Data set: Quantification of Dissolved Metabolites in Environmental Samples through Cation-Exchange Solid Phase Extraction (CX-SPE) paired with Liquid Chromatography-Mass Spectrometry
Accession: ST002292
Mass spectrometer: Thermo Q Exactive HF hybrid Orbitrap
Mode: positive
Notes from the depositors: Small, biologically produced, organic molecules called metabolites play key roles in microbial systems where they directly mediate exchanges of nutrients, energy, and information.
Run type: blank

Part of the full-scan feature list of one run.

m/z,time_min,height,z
146.060,3.45,2.3e4,-
410.184,3.45,2.1e4,-
256.264,3.45,2.1e4,-
220.170,3.45,1.9e4,-
167.155,3.45,1.8e4,-
280.170,3.47,2.8e4,-
198.113,3.47,2.0e4,-
452.322,3.47,2.0e4,-
210.185,3.47,1.9e4,-
383.134,3.47,1.8e4,-
194.129,3.47,1.8e4,-
135.044,3.47,1.8e4,-
85.040,3.47,1.6e4,-
318.301,3.48,2.1e4,-
352.321,3.48,1.9e4,-
61.062,3.50,2.4e4,-
167.118,3.50,1.9e4,-
210.135,3.51,8.0e4,-
406.204,3.51,2.6e4,-
158.097,3.51,2.5e4,-
187.050,3.51,2.2e4,-
127.050,3.51,2.2e4,-
428.090,3.53,4.8e4,-
313.997,3.53,4.2e4,-
151.033,3.53,2.8e4,-
314.180,3.53,2.6e4,-
382.201,3.53,2.4e4,-
183.113,3.53,2.0e4,-
225.123,3.53,2.0e4,-
227.296,3.53,2.0e4,-
67.030,3.53,1.8e4,-
255.112,3.55,6.6e4,-
550.710,3.55,2.5e4,-
370.234,3.55,2.2e4,-
657.256,3.55,2.0e4,-
315.218,3.55,2.0e4,-
302.139,3.55,1.8e4,-
240.142,3.55,1.8e4,-
384.979,3.55,1.8e4,-
288.208,3.55,1.6e4,-
